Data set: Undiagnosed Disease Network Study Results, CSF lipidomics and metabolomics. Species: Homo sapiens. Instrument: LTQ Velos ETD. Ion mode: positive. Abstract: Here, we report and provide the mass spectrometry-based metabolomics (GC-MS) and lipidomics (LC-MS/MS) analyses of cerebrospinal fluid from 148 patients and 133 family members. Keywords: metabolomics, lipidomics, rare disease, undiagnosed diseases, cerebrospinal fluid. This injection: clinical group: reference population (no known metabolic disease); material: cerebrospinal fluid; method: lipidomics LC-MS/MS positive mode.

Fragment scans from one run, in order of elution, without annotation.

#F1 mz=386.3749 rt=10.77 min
369.2538 100
368.2212 62
331.2047 24
351.3421 21
350.2268 19
129.0636 18
255.1783 17
131.1059 17
105.0968 14
326.3674 14
133.1100 14
327.2796 13
145.1178 13
93.1111 12
169.0966 12
91.0557 11
256.1240 11
323.1552 11
344.2890 10
134.9930 10
132.0700 10
312.2837 10
109.0861 9
310.2690 9
195.2328 9
283.1283 9
122.0417 9
173.1290 9

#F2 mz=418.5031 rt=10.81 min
376.4568 100
377.4601 29
357.4407 17
375.4505 3
358.2934 2
120.0809 2
358.3355 2
208.1101 2

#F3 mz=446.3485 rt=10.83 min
115.0727 100
100.0520 73
342.0199 20
99.0442 15
126.0664 12
104.9927 11
360.0304 10
145.0833 9
98.0715 8
358.0122 7
95.0859 6
358.4439 5
403.3343 5
359.0247 5
159.1022 5
341.0181 4
129.0556 4
116.0755 4
270.2502 3
101.0599 3
114.0668 3
178.0455 3
418.9117 3
163.0625 3
373.2657 3
115.9567 3
433.1743 3
409.4479 3

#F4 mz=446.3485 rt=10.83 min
211.1777 100
161.0579 38
299.1752 30
327.2442 30
429.2372 27
397.2911 15
115.0638 12
117.0667 11
428.3392 10
99.1289 10
386.3658 9
123.0788 9
187.1152 9
411.3525 9
137.1471 8
111.0746 8
410.7108 6
109.1444 5
342.0596 5
95.0629 5
430.1726 4
185.1922 4
365.1494 3
369.2032 3
216.1844 3
116.1537 3
341.1478 3
228.2846 3

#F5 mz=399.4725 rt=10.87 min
146.0928 100
147.0964 23
115.0727 17
104.0707 12
213.0552 6
199.0735 5
128.0820 4
267.1201 2
271.2827 2

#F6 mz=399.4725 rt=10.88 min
299.1516 100
311.2949 43
381.2141 29
199.0893 21
146.1518 16
115.1182 11
339.2642 10
267.1945 10
147.1576 8
382.4074 8
255.2549 7
269.1522 7
353.3291 6
341.3786 6
363.3053 5
343.2417 5
209.1134 5
225.1705 4
181.0883 3
211.1245 3
283.1830 3
195.0012 3
340.3163 3
172.1419 3
223.1007 3
325.1939 3
281.2614 3
273.0330 3

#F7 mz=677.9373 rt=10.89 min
359.4021 100
661.5298 85
376.3548 75
357.4343 74
551.4384 46
660.4890 16
659.5287 15
495.2526 13
552.3566 11
617.2847 10
375.2339 9
619.3725 7
360.3827 5
643.3807 4
593.0929 4
618.4891 4
645.6055 4
633.4025 4
621.3806 4
603.4574 4
573.4177 4
601.4395 4
620.3393 3
547.2645 3
335.1939 3
634.4461 3
548.2417 3
632.5845 3

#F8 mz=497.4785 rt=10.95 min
368.3249 100
480.4547 53
479.5855 6

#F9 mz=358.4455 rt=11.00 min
158.1534 100
237.7841 55
332.0609 47
180.8863 46

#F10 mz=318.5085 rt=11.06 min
112.1513 100
300.3197 50
160.9261 37
77.1124 35
198.7736 30
116.9951 27
156.9761 21
224.2650 17
315.6651 16

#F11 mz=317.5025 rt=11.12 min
111.1240 100
298.8573 15
163.1365 11
261.2919 7
192.1891 6

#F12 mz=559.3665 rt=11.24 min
559.3714 100
541.5105 58
542.4376 46
499.4209 26
540.7875 16
501.3170 13
503.2390 13
500.6616 11
523.4060 8
241.0909 8
313.1861 8
429.2757 7
371.1957 7
550.3023 6
498.6790 6
515.2914 5
524.3994 5
474.2279 5
273.3252 5
527.5281 4
255.0651 4
309.1670 4
427.2469 4
483.3684 4
516.4865 4
297.2104 4
497.4793 3
271.1758 3

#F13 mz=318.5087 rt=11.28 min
300.0825 100
93.1100 53
301.3426 52
125.1680 48
76.9814 45
152.0741 44
238.2935 38
267.0866 35
253.2377 28
107.0973 28
262.2443 22

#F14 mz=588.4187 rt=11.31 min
501.2072 100
571.4518 85
570.4553 54
553.3813 39
503.0789 33
569.5749 32
528.0283 26
525.3635 25
530.6714 25
305.1780 22
552.2589 21
529.3710 19
313.3008 18
549.3694 13
485.2737 12
514.5480 12
339.2131 11
511.4612 10
428.4976 10
543.6779 10
372.0897 10
501.8864 9
513.3738 9
545.1827 9
556.5274 9
415.3957 8
442.4568 8
550.9599 8

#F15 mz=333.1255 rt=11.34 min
333.1259 100
277.0631 63

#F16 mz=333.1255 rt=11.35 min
277.0932 100
315.1972 5

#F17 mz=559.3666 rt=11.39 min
503.2516 100
541.4509 13
542.4683 11
501.0466 4
504.1718 3
297.1851 3
255.2187 2
415.1986 2
498.2503 2
499.4456 2
483.2421 2
219.2480 2
523.2336 2

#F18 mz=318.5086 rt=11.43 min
318.5861 100
317.7210 28

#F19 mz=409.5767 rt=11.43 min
109.0698 100
108.0944 8
110.0842 3
390.7675 2

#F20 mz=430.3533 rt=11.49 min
130.1087 100
311.2948 30
174.1492 24
297.2790 19
98.9843 8
341.3047 5
112.0757 3
208.9540 2

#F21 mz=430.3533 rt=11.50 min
413.3092 100
311.2713 15
130.0571 14
185.0506 14
297.3208 10
174.1324 5
320.9068 5
411.4897 3
318.8532 3
341.3592 3

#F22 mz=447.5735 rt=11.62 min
147.0992 100
104.0707 8
148.1027 8
128.0822 8
105.0774 3

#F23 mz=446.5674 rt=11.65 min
147.1106 100
128.0669 9
104.1096 8
105.0782 4

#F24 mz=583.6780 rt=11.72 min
525.5394 100
565.4669 67
547.2202 53
523.2379 52
524.5866 32
219.2283 27
510.4262 20
499.4071 15
453.2532 15
455.4062 15
566.5060 12
509.3415 11
551.6000 11
367.2853 11
526.5947 11
396.9744 10
337.3250 10
297.3456 10
521.9721 10
539.4504 10
548.2711 9
498.3611 9
501.9844 8
339.1909 7
235.2643 7
267.2500 7
351.3719 6
365.4400 6

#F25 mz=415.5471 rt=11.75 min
115.0304 100

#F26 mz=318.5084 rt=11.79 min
301.3469 100
175.1843 86
99.0753 25
213.0109 24
257.0554 23
283.3433 20
300.1825 19
243.1855 18
141.1602 16
296.6828 15
258.2564 14
123.0843 13
169.1460 13
272.3064 13
156.1416 13

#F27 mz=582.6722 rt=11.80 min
565.4543 100
564.5166 82
524.5367 59
526.3276 49
523.2735 48
497.2842 42
522.4910 35
573.8945 20
547.5677 19
539.3683 18
495.2990 17
546.8359 17
501.4376 15
527.2894 14
544.6060 14
562.9916 13
540.4417 12
550.6176 11
354.3917 11
552.4601 11
423.2194 10
538.2898 10
309.3431 10
468.2523 10
520.4500 9
525.3449 9
311.3331 9
289.2086 9

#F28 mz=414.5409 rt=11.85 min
115.0751 100
114.1309 4
301.1527 3
302.1692 2

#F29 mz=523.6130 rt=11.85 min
206.1120 100
205.1058 76
164.1236 59
224.1450 50
163.1173 46
223.1388 24
207.1182 20
204.0995 11
505.6051 7
192.1184 6
191.1123 5
162.1109 5
133.0844 5
164.1018 5
504.5976 4
163.0950 4
192.0965 4
134.0909 3
136.1063 3
523.6147 3
191.0897 3
173.0795 3

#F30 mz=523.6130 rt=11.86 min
491.5785 100
224.1173 40
223.1171 19
206.0779 16
205.0934 15
207.0864 4
164.0904 4
506.8193 4
163.1118 4
365.2892 2

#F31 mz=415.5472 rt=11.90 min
115.0724 100
116.0410 7

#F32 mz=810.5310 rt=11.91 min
510.3819 100
614.2769 48
670.3392 31
558.2142 19
322.2254 16
369.1837 12
370.1894 12
314.1271 8
509.3772 6
182.0328 4
615.2819 4
313.1210 3
671.3450 3
454.3196 3

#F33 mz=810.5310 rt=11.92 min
510.3613 100
754.4991 31
670.3427 23
614.2733 6
511.1243 2

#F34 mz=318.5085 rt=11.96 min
111.1480 100
157.1820 48
301.2911 41
259.2201 23
124.1355 21
99.0433 17
237.2599 15
122.1601 14
203.1566 11
148.9608 11
96.1308 10
112.0822 10
198.1495 9
251.2466 8
231.2063 8
187.1299 8
109.1231 8
97.0880 8
80.0504 7
126.1366 7
206.1787 5
152.1333 5
242.9311 5

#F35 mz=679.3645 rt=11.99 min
662.6053 100
661.5428 71
265.0496 21
619.5298 21
580.9932 19
635.5185 18
621.5348 15
643.4655 13
597.2200 10
577.2482 10
653.8576 10
361.3129 9
603.5055 9
365.2259 8
569.2559 7
649.4385 7
646.5750 6
594.3783 6
647.5375 6
291.1957 6
267.1813 6
263.0974 5
401.3771 5
589.6039 5
237.1618 4
343.2715 4
591.5273 4
521.3042 4

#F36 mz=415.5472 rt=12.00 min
115.0873 100

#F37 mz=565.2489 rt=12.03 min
509.1938 100
335.1645 18
271.2200 11
453.1019 7
279.0992 5
241.1905 4
215.1108 4

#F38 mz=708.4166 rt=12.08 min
612.4235 100
621.4199 67
690.1746 62
408.2198 45
620.1182 33
691.4479 33
648.2916 31
623.3476 22
622.2836 20
596.6738 19
650.1146 19
598.1718 13
673.5652 13
670.0576 13
482.0298 12
639.5368 11
665.4982 11
676.3334 11
655.5114 11
407.2224 10
433.1755 9
627.2486 9
634.3331 9
560.4449 8
580.2578 8
692.1815 8
636.2971 8
576.4382 7

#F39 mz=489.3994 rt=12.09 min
205.1057 100
206.1118 92
163.1172 59
223.1387 59
162.1110 19
429.3789 18
191.1123 7
204.0997 6
428.3725 5
164.1012 5
163.0954 4
136.1063 4
192.0963 4
190.1062 4
134.0907 3
471.3931 3
222.1322 3
133.0845 3
470.3830 3
173.0792 2

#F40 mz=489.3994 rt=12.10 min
223.1383 100
457.4143 80
456.4752 31
205.1479 27
429.4035 23
206.1157 20
471.4569 18
470.4437 14
222.2704 10
428.4114 9
163.1710 4
204.1366 4
489.3985 3

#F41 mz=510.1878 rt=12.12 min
237.0801 100
239.0765 72
510.1901 52
223.0526 47
454.1274 36
224.0559 35
238.0805 33
280.1183 11
279.1154 8
398.0650 8
453.1236 7
298.1305 5
313.0963 5
241.0625 4
242.0648 3
163.0592 2
297.1223 2

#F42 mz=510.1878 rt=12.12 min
461.1134 100
454.1299 29
237.1118 12
239.0673 11
453.2283 6
238.0961 5
224.0098 2

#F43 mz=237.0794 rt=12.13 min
219.1279 100
179.1501 34
104.1252 29
201.1104 17
191.2140 17
177.0824 14
220.2408 10
195.2455 9
138.1072 6
137.1174 6
141.1637 6
181.1481 6
172.1013 4
139.0347 4
97.0667 2
107.1320 2

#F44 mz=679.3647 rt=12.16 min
662.4241 100
661.4219 94
619.2101 41
621.5946 30
607.2357 23
373.3941 22
600.9097 17
447.4082 14
480.9131 12
383.1295 12
591.4222 11
466.4068 11
379.4183 10
550.6879 10
524.1184 10
405.4013 9
517.4290 9
492.2784 9
635.4030 9
626.8767 8
620.5150 8
477.4221 8
211.0881 7
637.6595 7
305.3120 7
515.4056 7
603.4297 7
561.4136 6

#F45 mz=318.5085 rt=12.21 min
111.1387 100
301.2694 85
157.0054 45
175.1510 37
300.2539 36
283.2368 25
316.3613 24
110.0815 18
243.2007 17
259.1925 12
192.2176 11
296.7172 11
297.3630 9
251.3064 9
215.7727 9
195.0557 8
309.8244 7
217.1620 7

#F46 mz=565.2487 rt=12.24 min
509.1928 100
335.2498 24
547.3221 24
548.2780 15
507.2811 14
505.4076 13
271.3012 10
546.6387 9
453.1678 8
279.1816 8
435.3158 6
520.9702 5
477.2990 5
241.2379 5
529.2056 5
377.2677 3
480.2253 3
523.1947 3
483.0362 3
491.1187 3
503.2032 3
215.1762 3
506.5158 3
481.1314 3
502.2584 3
508.1281 2
479.3968 2
337.1786 2

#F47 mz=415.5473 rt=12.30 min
114.9989 100
397.2826 4
398.3250 2

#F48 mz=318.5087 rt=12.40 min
301.2223 100
99.1368 34
79.0525 29
300.1477 20
232.8934 16
112.1235 15
187.0688 15
267.3271 13
123.0918 12
276.3433 12
277.3274 11
243.1075 11
203.2159 11
257.2154 10
290.2486 9

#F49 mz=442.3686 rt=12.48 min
424.2934 100
425.1826 60
382.2775 50
369.3323 33
357.2759 30
313.2276 26
384.3660 25
383.2036 23
385.1822 20
399.1712 16
406.3427 11
312.3876 10
407.2331 8
433.3176 7
400.2523 7
412.7365 7
380.2067 7
354.4082 6
311.2702 5
386.3728 5
434.0852 5
330.3300 5
280.9606 5
298.2660 5
367.4298 5
255.1386 4
257.2599 4
219.2391 4

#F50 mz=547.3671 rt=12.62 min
530.3918 100
529.3483 87
487.3631 28
337.3378 19
489.3165 16
538.3944 10
184.1400 10
515.3364 9
503.3298 8
459.3541 8
501.5897 8
210.2195 7
473.3487 6
417.2998 6
255.0868 6
269.2569 6
227.2394 6
512.4689 5
397.3049 5
311.3802 5
462.1934 5
413.3201 5
211.1936 5
401.3244 4
329.2076 4
511.5691 4
505.0548 4
443.3150 4

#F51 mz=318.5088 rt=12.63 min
157.0669 100
301.2324 99
243.0680 49
149.1833 32
300.3568 27
99.1376 26
110.1154 25
171.2086 19
260.1805 18
248.8678 17
166.1168 16
137.9512 14
115.1353 14
282.9909 14
217.2426 13
259.3055 13
276.0934 13
242.0072 11
261.0067 11
223.7786 11
